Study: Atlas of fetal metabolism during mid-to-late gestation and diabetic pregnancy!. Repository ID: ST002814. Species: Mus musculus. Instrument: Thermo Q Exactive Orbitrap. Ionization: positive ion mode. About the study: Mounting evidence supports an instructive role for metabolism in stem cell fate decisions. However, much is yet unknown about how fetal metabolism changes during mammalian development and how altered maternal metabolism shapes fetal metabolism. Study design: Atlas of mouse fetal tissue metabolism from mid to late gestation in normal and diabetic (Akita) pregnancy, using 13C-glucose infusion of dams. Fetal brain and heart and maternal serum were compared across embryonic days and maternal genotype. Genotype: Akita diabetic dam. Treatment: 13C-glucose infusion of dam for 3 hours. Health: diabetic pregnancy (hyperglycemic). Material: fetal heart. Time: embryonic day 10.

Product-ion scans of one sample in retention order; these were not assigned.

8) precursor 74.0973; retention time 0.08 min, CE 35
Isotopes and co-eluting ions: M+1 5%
(74.0611 16)
(74.0973 999)
(74.1140 23)

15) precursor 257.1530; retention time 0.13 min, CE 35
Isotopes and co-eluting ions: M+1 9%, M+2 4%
(90.0920 12)
(194.1377 13)
(212.0526 11)
(212.0957 999)
(212.1292 17)
(212.1819 12)

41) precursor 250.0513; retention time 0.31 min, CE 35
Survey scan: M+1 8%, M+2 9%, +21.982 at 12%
(54.9955 320)
(65.3954 329)
(69.7431 382)
(91.2889 510)
(157.4555 415)
(160.9679 999)
(185.6108 420)
(220.7014 417)
(250.0531 799)

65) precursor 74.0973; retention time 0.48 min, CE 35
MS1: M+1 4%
(61.0494 10)
(74.0974 999)

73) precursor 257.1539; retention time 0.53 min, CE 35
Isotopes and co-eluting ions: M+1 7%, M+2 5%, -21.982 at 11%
(78.8844 12)
(90.0920 14)
(194.1185 37)
(194.1374 31)
(212.0204 13)
(212.0957 999)
(240.1436 20)
(257.1513 16)

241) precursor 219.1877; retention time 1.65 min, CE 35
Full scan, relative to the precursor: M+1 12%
(219.0975 12)
(219.1438 9)
(219.1879 999)
(219.2662 10)

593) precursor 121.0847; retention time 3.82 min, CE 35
(50.9729 119)
(52.8651 134)
(59.4337 116)
(69.6601 128)
(69.7023 130)
(75.6678 152)
(98.4246 146)
(100.0250 774)
(118.0357 999)

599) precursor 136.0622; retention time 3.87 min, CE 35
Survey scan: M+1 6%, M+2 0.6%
(119.0357 11)
(136.0623 999)

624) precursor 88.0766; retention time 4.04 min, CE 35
(58.0658 155)
(59.1868 149)
(60.3621 126)
(69.2929 153)
(72.0818 999)

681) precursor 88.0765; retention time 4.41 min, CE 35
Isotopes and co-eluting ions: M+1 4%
(70.0661 201)
(88.0765 999)

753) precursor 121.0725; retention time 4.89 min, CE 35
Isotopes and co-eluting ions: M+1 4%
(61.0407 999)

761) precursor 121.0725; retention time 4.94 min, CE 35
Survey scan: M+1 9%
(58.1864 89)
(82.4166 79)
(96.5690 90)
(100.0252 987)
(111.8028 93)
(112.8835 87)
(118.0356 999)

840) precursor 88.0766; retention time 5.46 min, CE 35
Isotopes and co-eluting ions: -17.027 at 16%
(70.0664 118)
(72.0816 999)
(81.8836 130)
(84.6301 163)

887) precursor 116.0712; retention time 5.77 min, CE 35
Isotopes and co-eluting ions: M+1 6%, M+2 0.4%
(70.0660 999)
(116.0712 450)

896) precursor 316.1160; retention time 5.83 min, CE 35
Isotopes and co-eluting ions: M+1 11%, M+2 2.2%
(70.0660 139)
(116.0385 19)
(116.0712 999)
(116.1085 11)

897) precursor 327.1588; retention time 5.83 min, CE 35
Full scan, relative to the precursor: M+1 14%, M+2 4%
(90.0921 13)
(212.0109 13)
(212.0956 999)

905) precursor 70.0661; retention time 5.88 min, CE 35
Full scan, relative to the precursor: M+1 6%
(68.0504 14)
(70.0660 999)

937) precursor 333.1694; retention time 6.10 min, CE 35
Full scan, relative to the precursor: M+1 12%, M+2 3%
(212.0204 11)
(212.0957 999)
(212.1292 10)
(212.1826 13)

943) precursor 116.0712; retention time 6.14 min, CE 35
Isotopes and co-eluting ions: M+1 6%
(70.0661 999)
(116.0713 468)

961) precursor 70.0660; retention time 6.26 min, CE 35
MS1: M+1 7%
(68.0505 18)
(70.0660 999)

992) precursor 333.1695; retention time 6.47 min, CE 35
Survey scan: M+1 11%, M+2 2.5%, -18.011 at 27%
(212.0063 10)
(212.0616 11)
(212.0958 999)
(212.1737 12)

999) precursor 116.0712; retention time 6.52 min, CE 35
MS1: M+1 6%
(70.0661 999)
(116.0713 488)

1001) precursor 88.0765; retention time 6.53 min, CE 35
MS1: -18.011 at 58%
(50.9037 90)
(51.1986 86)
(55.3129 94)
(56.7262 100)
(66.3571 102)
(71.5761 100)
(71.7965 108)
(72.0817 999)

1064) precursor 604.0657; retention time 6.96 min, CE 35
(70.7360 856)
(75.8031 680)
(81.4049 689)
(104.3256 998)
(114.9820 755)
(283.0500 999)

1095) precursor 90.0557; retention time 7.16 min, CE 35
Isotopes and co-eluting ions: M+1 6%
(72.0817 90)
(74.1090 33)
(85.9961 36)
(90.0558 999)

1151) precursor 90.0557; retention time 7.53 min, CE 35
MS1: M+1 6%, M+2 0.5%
(58.1263 72)
(60.3003 78)
(67.3585 88)
(72.1048 111)
(82.3847 82)
(85.1470 81)
(90.0559 999)

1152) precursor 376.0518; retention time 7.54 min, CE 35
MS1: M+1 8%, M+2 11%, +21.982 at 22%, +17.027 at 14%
(108.0122 16)
(125.9807 11)
(126.0226 999)
(126.0593 18)

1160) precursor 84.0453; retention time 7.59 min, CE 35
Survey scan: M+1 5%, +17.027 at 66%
(56.0505 166)
(84.0452 999)

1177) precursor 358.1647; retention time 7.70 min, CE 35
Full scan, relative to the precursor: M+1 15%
(90.0922 10)
(212.0204 10)
(212.0957 999)
(212.1833 14)

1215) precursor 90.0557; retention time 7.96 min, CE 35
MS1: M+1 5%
(72.0453 382)
(72.0582 61)
(72.0818 450)
(90.0557 999)

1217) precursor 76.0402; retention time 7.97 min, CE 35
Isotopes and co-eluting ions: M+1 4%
(53.0153 32)
(53.4208 33)
(70.3773 31)
(76.0402 999)

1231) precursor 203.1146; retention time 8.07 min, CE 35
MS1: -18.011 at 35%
(57.0435 516)
(84.0817 953)
(85.0487 530)
(123.9644 771)
(130.0782 638)
(130.0872 999)
(141.1029 755)
(145.0697 672)
(192.1723 639)

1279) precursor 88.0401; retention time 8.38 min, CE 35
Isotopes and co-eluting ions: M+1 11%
(51.8857 123)
(54.4367 128)
(61.9914 142)
(71.3523 183)
(72.0816 999)

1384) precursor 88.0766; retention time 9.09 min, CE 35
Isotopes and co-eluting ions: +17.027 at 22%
(54.9713 99)
(67.0765 83)
(72.0817 999)
(73.0658 388)

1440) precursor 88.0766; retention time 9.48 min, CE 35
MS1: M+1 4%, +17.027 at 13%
(50.5149 161)
(58.9903 157)
(72.0817 999)

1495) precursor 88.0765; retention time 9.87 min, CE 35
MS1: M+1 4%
(58.3903 143)
(60.4370 169)
(63.1374 148)
(72.0819 999)

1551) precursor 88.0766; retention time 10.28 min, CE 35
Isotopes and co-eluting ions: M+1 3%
(55.5909 136)
(72.0817 999)
(74.4446 156)
(79.7501 172)

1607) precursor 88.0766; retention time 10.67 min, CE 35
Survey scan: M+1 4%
(50.0790 185)
(62.0036 167)
(70.1834 155)
(72.0818 999)
(74.6876 170)
(76.7368 190)
(79.8318 174)
(83.5611 181)

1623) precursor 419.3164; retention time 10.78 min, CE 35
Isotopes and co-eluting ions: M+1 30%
(57.0708 207)
(71.0865 621)
(85.1020 412)
(149.0239 999)

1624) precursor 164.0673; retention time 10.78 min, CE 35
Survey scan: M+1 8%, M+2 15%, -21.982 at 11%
(65.0880 171)
(100.0252 999)
(118.0359 826)
(120.1032 307)

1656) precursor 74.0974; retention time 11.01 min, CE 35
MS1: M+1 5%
(74.0610 133)
(74.0974 999)
(74.1129 14)

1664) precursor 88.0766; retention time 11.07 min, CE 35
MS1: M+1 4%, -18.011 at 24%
(55.2470 175)
(55.8476 151)
(56.7402 174)
(72.0818 999)

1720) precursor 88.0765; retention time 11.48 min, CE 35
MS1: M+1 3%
(60.2942 255)
(62.8012 251)
(69.6724 297)
(72.0818 999)
(74.1488 274)

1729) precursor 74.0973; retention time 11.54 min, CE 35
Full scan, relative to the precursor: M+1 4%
(54.4290 11)
(55.5648 12)
(65.4069 12)
(74.0973 999)

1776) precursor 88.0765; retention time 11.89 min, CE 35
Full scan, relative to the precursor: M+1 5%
(72.0817 999)
(75.1181 306)
(78.6212 303)

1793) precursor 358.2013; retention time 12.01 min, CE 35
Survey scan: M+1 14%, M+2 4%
(212.0152 13)
(212.0957 999)
(212.1294 12)

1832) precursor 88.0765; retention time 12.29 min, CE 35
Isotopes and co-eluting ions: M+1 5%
(53.8548 290)
(68.0046 293)
(72.0818 999)
(84.0014 303)

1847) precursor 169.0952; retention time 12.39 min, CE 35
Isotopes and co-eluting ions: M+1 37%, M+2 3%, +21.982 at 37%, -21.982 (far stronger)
(98.0977 165)
(128.9543 522)
(169.0957 999)

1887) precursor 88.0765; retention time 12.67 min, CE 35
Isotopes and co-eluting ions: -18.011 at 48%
(57.3932 262)
(63.1593 244)
(63.2961 243)
(63.5769 242)
(72.0820 999)

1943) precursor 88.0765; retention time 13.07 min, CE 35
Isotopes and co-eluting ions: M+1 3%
(51.4428 160)
(63.3272 157)
(64.9627 170)
(72.0818 999)

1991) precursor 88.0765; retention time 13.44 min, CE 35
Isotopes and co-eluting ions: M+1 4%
(57.5656 231)
(59.5974 228)
(59.7598 247)
(72.0819 999)
(74.5854 286)
(85.0746 350)
